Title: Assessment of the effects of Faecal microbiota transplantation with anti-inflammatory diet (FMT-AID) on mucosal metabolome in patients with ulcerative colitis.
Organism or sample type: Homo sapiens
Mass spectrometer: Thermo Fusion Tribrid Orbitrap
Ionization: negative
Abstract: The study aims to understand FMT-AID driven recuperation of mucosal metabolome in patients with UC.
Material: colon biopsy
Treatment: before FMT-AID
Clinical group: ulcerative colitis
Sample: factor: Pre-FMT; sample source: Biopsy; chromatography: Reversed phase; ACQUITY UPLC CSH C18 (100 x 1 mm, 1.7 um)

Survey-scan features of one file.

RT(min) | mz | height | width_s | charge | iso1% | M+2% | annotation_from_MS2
8.30 | 91.0035 | 5.6e6 | 11 | - | - | - |
8.30 | 261.0383 | 2.4e6 | 11 | 1 | 12 | 1 |
8.30 | 409.0907 | 7.1e5 | 7 | 1 | 20 | - |
8.30 | 121.0294 | 3.9e5 | 14 | 1 | 8 | - |
8.30 | 323.0088 | 3.8e5 | 11 | 1 | 13 | - |
8.30 | 329.0257 | 2.8e5 | 14 | 1 | 14 | - |
8.30 | 278.0284 | 2.5e5 | 14 | 1 | 11 | - |
8.30 | 149.0607 | 2.4e5 | 9 | 1 | 10 | - |
8.30 | 121.0658 | 1.8e5 | 9 | - | - | - |
8.30 | 289.0388 | 1.3e5 | 9 | 1 | 11 | - | C11H13O7S-
8.30 | 477.0783 | 1.3e5 | 7 | 1 | 25 | - |
8.30 | 292.9762 | 1.2e5 | 9 | 1 | 9 | - |
8.30 | 320.1506 | 1.1e5 | 7 | - | - | - |
8.30 | 471.0613 | 1.0e5 | 7 | - | - | - |
8.33 | 89.0243 | 1.1e6 | 16 | - | - | - |
8.33 | 589.3036 | 4.4e5 | 7 | 1 | 36 | - |
8.33 | 87.0086 | 1.3e5 | 69 | - | - | - |
8.39 | 187.0976 | 1.2e6 | 9 | 1 | 10 | - | Azelaic acid, C9H16O4 [M-H]-
8.39 | 209.0796 | 1.1e5 | 9 | - | - | - |
8.42 | 116.9284 | 9.6e5 | 7 | - | - | - |
8.45 | 145.0869 | 2.0e5 | 12 | 1 | 8 | - |
8.45 | 137.0243 | 1.8e5 | 30 | 1 | 8 | - | C7H5O3-
8.48 | 243.1239 | 1.1e5 | 11 | 1 | 13 | - |
8.51 | 91.0035 | 5.1e6 | 7 | - | - | - |
8.51 | 116.9284 | 1.0e6 | 7 | - | - | - |
8.51 | 317.1508 | 1.4e5 | 12 | 1 | 18 | - |
8.60 | 91.0035 | 5.1e6 | 9 | - | - | - |
8.60 | 199.0976 | 2.8e5 | 9 | 1 | 9 | - |
8.60 | 214.1449 | 1.0e5 | 7 | - | - | - |
8.63 | 232.0594 | 1.7e5 | 114 | - | - | - |
8.63 | 129.9756 | 1.0e5 | 59 | - | - | - |
8.66 | 89.0243 | 9.9e5 | 27 | - | - | - |
8.66 | 277.1083 | 1.7e5 | 11 | 1 | 17 | - |
8.69 | 91.0035 | 5.0e6 | 16 | - | - | - |
8.69 | 115.9206 | 9.0e5 | 7 | - | - | - |
8.75 | 100.9334 | 9.4e5 | 20 | - | - | - |
8.75 | 454.2214 | 1.0e5 | 7 | - | - | - | C19H37NO9P-
8.81 | 201.1132 | 2.7e5 | 9 | 1 | 10 | - | Sebacic acid, C10H18O4 [M-H]-
8.81 | 405.1921 | 1.2e5 | 5 | - | - | - | C22H29O7-
8.81 | 190.9284 | 1.1e5 | 82 | - | - | - |
8.84 | 269.0457 | 1.2e5 | 7 | 1 | 16 | - |
8.87 | 310.9311 | 1.6e5 | 59 | 1 | 6 | - |
8.87 | 378.9186 | 1.1e5 | 55 | - | - | - |
8.90 | 294.9860 | 1.1e5 | 12 | - | - | - |
8.93 | 112.9855 | 1.5e6 | 14 | - | - | - |
8.95 | 228.1606 | 2.0e5 | 5 | - | - | - | C12H22NO3-
8.98 | 112.9855 | 1.5e6 | 59 | - | - | - |
8.98 | 192.9288 | 1.2e5 | 82 | - | - | - |
9.01 | 91.0035 | 5.1e6 | 39 | - | - | - |
9.04 | 115.9205 | 1.0e6 | 16 | - | - | - |
9.04 | 242.9436 | 3.1e5 | 73 | - | - | - |
9.04 | 248.9606 | 1.8e5 | 71 | - | - | - |
9.07 | 316.9480 | 1.1e5 | 57 | - | - | - |
9.10 | 407.2805 | 3.8e5 | 7 | 1 | 26 | - |
9.10 | 453.2859 | 3.0e5 | 7 | 1 | 25 | - | C25H41O7-
9.10 | 251.0926 | 1.8e5 | 9 | - | - | - | C13H15O5-
9.10 | 385.2233 | 1.6e5 | 7 | - | - | - |
9.16 | 221.0820 | 2.1e5 | 9 | 1 | 13 | - |
9.16 | 215.1289 | 1.9e5 | 7 | - | - | - |
9.25 | 242.1763 | 3.0e6 | 7 | 1 | 14 | - | C13H24NO3-
9.25 | 130.9440 | 1.5e6 | 21 | - | - | - |
9.25 | 310.1638 | 2.2e5 | 7 | - | - | - |
9.28 | 345.2284 | 3.9e5 | 7 | - | - | - | C18H33O6-
9.28 | 369.2284 | 3.8e5 | 12 | 1 | 21 | - | C20H33O6-
9.28 | 251.1290 | 3.4e5 | 9 | 1 | 14 | - | C14H19O4-
9.28 | 249.1134 | 2.0e5 | 7 | 1 | 15 | - |
9.31 | 112.9855 | 1.2e6 | 7 | - | - | - |
9.31 | 115.9205 | 1.2e6 | 46 | - | - | - |
9.31 | 100.9335 | 1.1e6 | 9 | - | - | - |
9.31 | 193.0870 | 9.2e5 | 9 | 1 | 13 | - |
9.31 | 390.2499 | 6.8e5 | 7 | 1 | 21 | - |
9.31 | 383.2440 | 3.0e5 | 11 | 1 | 22 | - | C21H35O6-
9.31 | 253.1446 | 1.9e5 | 16 | 1 | 13 | - | C14H21O4-
9.31 | 380.2211 | 1.5e5 | 7 | - | - | - |
9.31 | 286.2025 | 1.4e5 | 7 | - | - | - |
9.34 | 251.0926 | 2.4e5 | 9 | 1 | 13 | - |
9.34 | 207.1027 | 1.9e5 | 9 | 1 | 14 | - |
9.37 | 351.2178 | 3.0e6 | 9 | 1 | 22 | 2 | C20H31O5-
9.37 | 660.1679 | 7.7e5 | 9 | 1 | 41 | 9 |
9.37 | 329.2335 | 4.0e5 | 11 | 1 | 19 | - |
9.37 | 419.2053 | 2.7e5 | 9 | 1 | 20 | - |
9.37 | 646.1888 | 1.2e5 | 7 | 1 | 41 | - |
9.37 | 387.1945 | 1.2e5 | 7 | - | - | - |
9.37 | 309.1705 | 1.2e5 | 9 | - | - | - |
9.37 | 173.1182 | 1.1e5 | 9 | - | - | - |
9.40 | 333.2073 | 2.0e5 | 9 | 1 | 21 | - |
9.43 | 453.2859 | 1.5e6 | 7 | 1 | 27 | 4 |
9.43 | 407.2804 | 8.4e5 | 7 | 1 | 26 | - |
9.43 | 353.2334 | 4.9e5 | 9 | 1 | 19 | - |
9.43 | 475.2677 | 2.3e5 | 7 | - | - | - |
9.43 | 290.1763 | 1.7e5 | 7 | - | - | - |
9.43 | 229.1446 | 1.5e5 | 9 | 1 | 13 | - |
9.43 | 513.2454 | 1.5e5 | 9 | - | - | - |
9.49 | 420.2506 | 1.5e7 | 7 | 1 | 24 | 3 | C22H34N3O5-
9.49 | 374.2450 | 1.8e6 | 7 | 1 | 22 | - | C21H32N3O3-
9.49 | 410.2218 | 6.6e5 | 9 | 1 | 22 | 32 |
9.49 | 437.2406 | 4.6e5 | 9 | 1 | 21 | 3 |
9.49 | 227.0481 | 1.3e5 | 7 | - | - | - |
9.49 | 492.1808 | 1.2e5 | 9 | 1 | 26 | - |
9.49 | 785.4746 | 1.1e5 | 7 | 1 | 46 | - |
9.52 | 130.9440 | 1.6e6 | 25 | - | - | - |
9.52 | 506.1964 | 7.0e5 | 11 | 1 | 27 | 4 |
9.52 | 207.1391 | 5.3e5 | 9 | 1 | 13 | - | C13H19O2-
9.55 | 100.9334 | 1.1e6 | 48 | - | - | - |
9.58 | 227.1289 | 1.1e5 | 13 | 1 | 12 | - |
9.60 | 293.1761 | 4.2e6 | 7 | 1 | 18 | - |
9.60 | 91.0035 | 4.2e6 | 18 | - | - | - |
9.60 | 568.3621 | 2.5e6 | 21 | 1 | 29 | 5 |
9.60 | 309.1709 | 1.3e6 | 9 | 1 | 19 | 2 | C17H25O5-
9.60 | 239.1290 | 4.3e5 | 9 | 1 | 13 | - | C13H19O4-
9.60 | 361.1634 | 2.1e5 | 7 | 1 | 18 | - |
9.60 | 236.1055 | 1.4e5 | 7 | - | - | - |
9.60 | 636.3497 | 1.3e5 | 16 | 1 | 33 | 6 |
9.63 | 333.2072 | 9.0e5 | 9 | 1 | 21 | - |
9.63 | 320.2232 | 2.2e5 | 7 | - | - | - | C19H30NO3-
9.66 | 243.1603 | 5.2e5 | 9 | 1 | 13 | - |
9.66 | 450.2991 | 3.5e5 | 25 | 1 | 24 | 3 | C22H45NO6P-
9.66 | 405.2647 | 2.6e5 | 5 | 1 | 25 | - |
9.69 | 327.2330 | 1.3e6 | 23 | 1 | 23 | 2 |
9.69 | 187.1339 | 4.4e5 | 7 | - | - | - | C10H19O3-
9.69 | 451.2702 | 4.2e5 | 9 | 1 | 24 | - | C25H39O7-
9.69 | 591.3190 | 2.9e5 | 9 | 1 | 35 | 7 | C33H43N4O6-
9.69 | 345.2283 | 2.7e5 | 7 | 1 | 19 | - | C18H33O6-
9.69 | 399.2025 | 1.3e5 | 7 | - | - | - |
9.69 | 335.2229 | 1.1e5 | 9 | 1 | 18 | - |
9.69 | 393.2284 | 1.0e5 | 7 | - | - | - |
9.72 | 395.2440 | 1.2e6 | 7 | 1 | 23 | - | C22H35O6-
9.72 | 263.1654 | 2.0e5 | 7 | - | - | - |
9.72 | 431.2207 | 1.7e5 | 7 | - | - | - | C22H36ClO6-
9.72 | 270.2076 | 1.2e5 | 5 | - | - | - | C15H28NO3-
9.72 | 231.1602 | 1.2e5 | 9 | - | - | - |
9.72 | 441.2495 | 1.0e5 | 7 | - | - | - |
9.72 | 227.1653 | 1.0e5 | 7 | - | - | - |
9.75 | 91.0035 | 4.0e6 | 16 | - | - | - |
9.75 | 194.0822 | 3.6e5 | 7 | 1 | 11 | - |
9.75 | 453.2858 | 3.0e5 | 7 | 1 | 25 | - | C25H41O7-
9.75 | 407.2804 | 1.9e5 | 7 | 1 | 23 | - |
9.78 | 435.2502 | 1.1e7 | 9 | 1 | 25 | 3 | C23H35N2O6-
9.78 | 471.2269 | 7.5e5 | 7 | 1 | 24 | 31 | C23H36ClN2O6-
9.78 | 291.1603 | 2.5e5 | 9 | - | - | - | C17H23O4-
9.78 | 507.2721 | 1.5e5 | 12 | 1 | 25 | - |
9.78 | 503.2375 | 1.3e5 | 7 | - | - | - | C24H36N2NaO8-
9.78 | 329.2334 | 1.3e5 | 9 | 1 | 18 | - |
9.78 | 498.2458 | 1.2e5 | 7 | - | - | - |
9.84 | 480.3097 | 8.1e6 | 23 | 1 | 26 | 4 |
9.87 | 433.2346 | 5.7e5 | 7 | 1 | 22 | - |
9.87 | 548.2970 | 3.1e5 | 25 | 1 | 28 | 4 |
9.87 | 390.2400 | 2.9e5 | 7 | 1 | 22 | - | C21H32N3O4-
9.87 | 403.1583 | 2.4e5 | 23 | 1 | 22 | - |
9.87 | 337.2386 | 1.3e5 | 9 | 1 | 23 | - | C20H33O4-
9.87 | 488.3146 | 1.3e5 | 25 | 1 | 28 | - |
9.90 | 303.2331 | 6.5e6 | 20 | 1 | 22 | 2 |
9.90 | 333.2072 | 2.5e5 | 7 | - | - | - |
9.90 | 387.2866 | 2.0e5 | 7 | - | - | - | C20H39N2O5-
9.90 | 371.2205 | 1.3e5 | 23 | 1 | 24 | - |
9.93 | 91.0035 | 4.1e6 | 11 | - | - | - |
9.93 | 437.2909 | 5.2e5 | 9 | 1 | 26 | - | C25H41O6-
9.99 | 266.1036 | 1.7e6 | 7 | 1 | 14 | - |
10.02 | 130.9440 | 1.6e6 | 28 | - | - | - |
10.02 | 311.2228 | 1.4e5 | 14 | 1 | 18 | - |
10.05 | 100.9334 | 1.4e6 | 28 | - | - | - |
10.05 | 115.9205 | 1.4e6 | 77 | - | - | - |
10.05 | 313.2385 | 3.7e5 | 9 | 1 | 20 | - |
10.05 | 279.2331 | 2.2e5 | 20 | 1 | 19 | - | C18H31O2-
10.08 | 233.1548 | 8.0e5 | 9 | 1 | 17 | - |
10.08 | 453.3335 | 1.0e5 | 7 | - | - | - |
10.11 | 91.0035 | 4.1e6 | 16 | - | - | - |
10.11 | 279.1967 | 4.0e5 | 9 | 1 | 17 | - | FA 17:3;O, C17H28O3 [M-H]-
10.14 | 277.1447 | 1.5e5 | 9 | 1 | 16 | - |
10.17 | 453.2859 | 2.2e6 | 7 | 1 | 28 | 4 | C25H41O7-
10.17 | 407.2804 | 1.1e6 | 7 | 1 | 25 | - |
10.17 | 343.2490 | 3.7e5 | 9 | 1 | 21 | - | C19H35O5-
10.17 | 475.2678 | 2.5e5 | 7 | - | - | - |
10.17 | 379.1580 | 1.5e5 | 21 | 1 | 16 | - |
10.20 | 594.3778 | 3.1e5 | 16 | 1 | 34 | 7 | LPC 20:1, C28H56NO7P [M+HCOO]-
10.23 | 281.2124 | 1.4e5 | 5 | - | - | - |
10.23 | 293.2124 | 1.3e5 | 9 | - | - | - |
10.26 | 315.2542 | 1.8e5 | 16 | 1 | 21 | - | C18H35O4-
10.29 | 91.0035 | 3.7e6 | 12 | - | - | - |
10.29 | 451.3543 | 1.1e5 | 9 | - | - | - |
10.32 | 325.1844 | 3.6e6 | 78 | - | - | - | C18H29O3S-
10.32 | 506.3253 | 7.2e5 | 12 | 1 | 27 | 4 |
10.32 | 317.2123 | 3.9e5 | 7 | 1 | 20 | - |
10.32 | 327.1802 | 1.6e5 | 78 | - | - | - |
10.32 | 584.5266 | 1.3e5 | 73 | 1 | 42 | - |
10.32 | 471.2423 | 1.2e5 | 96 | 1 | 28 | - |
10.35 | 130.9441 | 1.2e6 | 7 | - | - | - |
10.35 | 100.9335 | 1.1e6 | 11 | - | - | - |
10.35 | 297.1532 | 1.1e6 | 91 | 1 | 18 | 5 | C16H25O3S-
10.35 | 269.2124 | 1.6e5 | 11 | 1 | 17 | - |
10.38 | 231.9318 | 1.0e5 | 164 | - | - | - |
10.41 | 91.0035 | 4.0e6 | 11 | - | - | - |
10.41 | 271.2280 | 5.4e5 | 9 | 1 | 18 | - | C16H31O3-
10.41 | 435.2753 | 1.5e5 | 7 | 1 | 22 | - | C25H39O6-
10.41 | 389.2699 | 1.3e5 | 7 | - | - | - |
10.44 | 295.2281 | 2.6e6 | 7 | 1 | 19 | - |
10.44 | 481.3648 | 1.4e6 | 7 | 1 | 28 | 4 |
10.44 | 250.1450 | 4.2e5 | 9 | 1 | 14 | - | C14H20NO3-
10.44 | 567.3108 | 2.5e5 | 7 | 1 | 35 | - |
10.44 | 471.3360 | 1.6e5 | 7 | 1 | 25 | 31 |
